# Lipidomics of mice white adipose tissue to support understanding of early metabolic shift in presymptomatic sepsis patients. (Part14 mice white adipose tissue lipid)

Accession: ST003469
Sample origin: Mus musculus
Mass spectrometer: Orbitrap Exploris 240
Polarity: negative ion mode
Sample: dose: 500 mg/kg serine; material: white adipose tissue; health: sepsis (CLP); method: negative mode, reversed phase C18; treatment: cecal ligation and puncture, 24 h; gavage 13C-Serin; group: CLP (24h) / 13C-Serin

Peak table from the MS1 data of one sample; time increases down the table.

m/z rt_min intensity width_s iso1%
271.921 6.41 1.1e5 14 -
1007.148 6.41 1.1e5 5 -
229.874 6.42 1.9e5 18 -
263.889 6.42 1.5e5 12 -
504.135 6.42 1.3e5 15 -
297.869 6.42 9.9e4 16 -
492.109 6.43 1.0e5 15 38
219.892 6.45 1.7e5 16 -
221.889 6.45 1.6e5 16 -
261.892 6.46 2.3e5 16 -
209.834 6.46 1.9e5 18 -
205.840 6.47 5.5e5 18 -
712.492 6.47 4.0e5 7 46
207.837 6.49 5.5e5 18 -
778.044 6.51 1.3e5 5 55
313.968 6.52 1.3e5 15 -
305.936 6.52 1.2e5 18 -
863.163 6.55 1.9e5 5 67
833.044 6.57 7.6e5 5 39
841.071 6.57 6.7e5 6 72
762.507 6.57 4.3e5 6 55
845.083 6.57 3.4e5 6 -
777.064 6.57 2.1e5 7 -
502.859 6.57 2.0e5 6 -
848.008 6.57 1.8e5 5 -
837.052 6.57 1.8e5 7 -
844.014 6.57 1.4e5 5 -
352.853 6.57 1.0e5 20 -
831.043 6.58 6.3e5 5 61
774.069 6.58 5.3e5 6 -
846.010 6.58 2.0e5 5 -
867.125 6.58 1.8e5 3 72
489.829 6.58 1.5e5 20 -
829.054 6.58 1.3e5 5 -
868.048 6.59 5.9e5 6 72
806.041 6.59 5.8e5 6 66
771.146 6.59 3.8e5 6 62
826.099 6.60 7.8e5 6 56
593.060 6.60 4.8e5 6 -
843.069 6.60 4.5e5 6 42
896.083 6.60 4.4e5 7 57
886.052 6.60 4.0e5 5 82
833.120 6.60 3.8e5 6 -
203.074 6.60 3.7e5 7 -
754.177 6.60 3.6e5 6 -
1421.259 6.60 2.7e5 5 120
201.071 6.60 2.5e5 6 -
846.086 6.60 1.9e5 6 69
813.192 6.60 1.5e5 5 -
790.071 6.60 1.4e5 8 -
920.124 6.60 1.4e5 6 -
773.068 6.61 7.8e5 6 -
842.147 6.61 6.3e5 6 77
834.118 6.61 5.1e5 6 63
776.066 6.61 4.9e5 4 -
521.082 6.61 4.3e5 6 -
661.109 6.61 3.4e5 6 57
570.846 6.61 2.1e5 12 -
227.495 6.61 2.1e5 8 -
775.065 6.62 5.7e5 7 -
878.077 6.62 4.4e5 6 83
523.082 6.62 2.1e5 5 -
742.155 6.62 1.7e5 7 -
522.083 6.63 2.5e5 6 -
567.088 6.63 1.4e5 3 -
808.534 6.64 1.7e5 5 -
739.541 6.64 1.3e5 3 -
553.233 6.65 4.2e5 5 -
555.230 6.65 3.4e5 6 -
1007.149 6.65 2.3e5 4 -
294.885 6.65 1.5e5 9 -
893.155 6.66 7.9e5 7 85
803.104 6.67 2.1e5 20 -
307.937 6.67 1.1e5 11 -
508.876 6.68 1.7e5 9 -
805.104 6.68 1.5e5 17 55
589.200 6.70 1.3e5 7 -
953.122 6.70 1.3e5 7 70
283.856 6.70 1.2e5 7 -
228.846 6.70 1.1e5 6 -
590.196 6.71 4.3e5 7 48
569.195 6.71 4.1e5 7 48
600.225 6.71 4.1e5 5 52
560.212 6.71 1.3e5 5 36
248.849 6.71 1.2e5 5 -
246.852 6.71 1.0e5 6 -
591.329 6.72 4.5e5 6 39
544.194 6.72 3.1e5 6 39
547.322 6.72 2.9e5 7 39
207.976 6.72 2.0e5 16 -
421.226 6.72 1.9e5 9 23
624.205 6.72 1.5e5 6 -
610.253 6.72 1.4e5 7 44
248.960 6.72 1.2e5 5 -
420.841 6.72 1.2e5 9 -
590.333 6.72 1.2e5 7 -
599.229 6.72 1.2e5 7 -
491.359 6.73 2.0e5 13 -
626.202 6.73 9.8e4 5 40
939.160 6.78 4.5e5 6 86
